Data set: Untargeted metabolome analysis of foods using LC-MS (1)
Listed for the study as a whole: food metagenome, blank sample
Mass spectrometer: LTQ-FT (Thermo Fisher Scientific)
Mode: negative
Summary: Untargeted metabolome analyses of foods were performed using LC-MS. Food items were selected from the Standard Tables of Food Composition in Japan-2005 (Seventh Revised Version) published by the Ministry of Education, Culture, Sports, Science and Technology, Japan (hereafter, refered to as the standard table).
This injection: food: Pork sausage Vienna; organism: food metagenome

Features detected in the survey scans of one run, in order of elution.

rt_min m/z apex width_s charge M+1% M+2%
13.83 188.056 4.3e3 19 - - -
13.83 854.212 4.2e3 28 - - -
13.83 841.187 3.6e3 24 - - -
13.83 352.992 3.4e3 14 - - -
13.83 695.108 3.3e3 9 - - -
13.83 868.190 3.2e3 19 - - -
13.87 339.081 5.5e3 14 - - -
13.87 394.977 3.8e3 19 - - -
13.87 1003.242 3.6e3 21 - - -
13.87 596.097 3.5e3 21 - - -
13.87 648.069 3.4e3 36 - - -
13.87 741.134 3.1e3 12 - - -
13.91 528.111 1.4e4 26 - - -
13.91 341.109 1.2e4 10 - - -
13.91 530.173 7.6e3 26 - - -
13.91 550.171 7.1e3 35 - - -
13.91 1014.268 4.8e3 26 - - -
13.91 188.057 4.4e3 24 - - -
13.91 588.132 3.8e3 21 - - -
13.91 588.065 3.5e3 26 - - -
13.91 554.166 3.3e3 40 - - -
13.95 240.049 4.5e3 24 - - -
13.95 692.159 4.1e3 28 - - -
13.95 748.121 3.2e3 21 - - -
13.99 854.278 8.3e3 26 - - -
13.99 714.208 2.9e3 21 - - -
14.03 692.225 9.6e3 21 1 35 -
14.03 690.533 5.4e3 26 - - -
14.03 613.808 5.2e3 19 - - -
14.03 394.595 4.2e3 43 - - -
14.03 552.429 3.7e3 9 - - -
14.03 451.073 2.8e3 111 - - -
14.03 460.357 2.7e3 19 - - -
14.07 769.178 1.3e4 73 1 32 29
14.07 617.155 4.3e3 38 - - -
14.07 876.260 2.9e3 19 - - -
14.10 341.109 1.3e4 45 - - -
14.10 823.234 8.7e3 61 - - -
14.10 499.128 5.0e3 19 - - -
14.10 543.154 4.0e3 42 - - -
14.14 744.218 4.7e3 28 - - -
14.14 582.166 4.6e3 31 - - -
14.14 628.176 3.9e3 98 - - -
14.14 945.472 3.7e3 38 - - -
14.14 640.124 3.6e3 24 - - -
14.14 298.008 2.8e3 24 - - -
14.14 670.713 2.8e3 122 - - -
14.18 653.149 4.9e3 33 - - -
14.18 201.038 3.1e3 96 - - -
14.18 954.934 3.1e3 17 - - -
14.18 723.239 3.0e3 26 - - -
14.18 906.272 2.9e3 24 - - -
14.22 884.289 9.3e3 38 1 45 -
14.22 489.099 8.9e3 97 - - -
14.22 601.113 2.9e3 69 - - -
14.22 394.600 2.9e3 88 - - -
14.22 680.142 2.7e3 28 - - -
14.22 360.008 2.7e3 28 - - -
14.26 435.044 1.1e4 29 - - -
14.26 560.183 9.2e3 35 1 30 -
14.26 338.026 4.2e3 28 - - -
14.26 824.237 3.1e3 59 - - -
14.26 459.123 2.6e3 14 - - -
14.30 1044.312 4.9e3 54 - - -
14.30 720.205 4.3e3 55 - - -
14.30 765.197 4.2e3 45 - - -
14.30 451.018 4.2e3 47 - - -
14.30 705.207 3.5e3 28 - - -
14.34 599.094 1.7e4 84 1 22 -
14.34 722.236 9.5e3 30 - - -
14.34 775.124 7.0e3 47 - - -
14.34 618.142 4.4e3 35 - - -
14.34 717.056 4.1e3 69 - - -
14.34 701.169 3.4e3 43 - - -
14.34 276.025 2.6e3 21 - - -
14.38 704.191 1.7e4 45 - - -
14.38 883.150 5.6e3 45 - - -
14.38 615.068 3.2e3 96 - - -
14.38 1103.264 2.9e3 67 - - -
14.38 699.115 2.8e3 47 - - -
14.38 942.249 2.7e3 21 - - -
14.42 218.067 1.3e4 26 - - -
14.42 649.183 5.4e3 40 1 30 -
14.42 482.104 4.4e3 82 - - -
14.42 721.198 4.2e3 28 - - -
14.42 613.071 3.9e3 81 - - -
14.42 973.288 3.7e3 28 - - -
14.42 891.321 3.2e3 45 - - -
14.42 298.008 3.1e3 11 - - -
14.42 259.022 3.0e3 66 - - -
14.46 597.097 3.0e4 86 - - -
14.46 435.044 1.7e4 70 1 17 54
14.46 497.045 1.3e4 72 1 18 34
14.46 777.121 5.1e3 23 - - -
14.46 833.218 4.4e3 23 - - -
14.46 487.131 3.9e3 31 - - -
14.46 215.033 2.8e3 31 - - -
14.46 537.062 2.7e3 16 - - -
14.46 269.088 2.6e3 47 - - -
14.49 1043.308 1.1e4 66 - - -
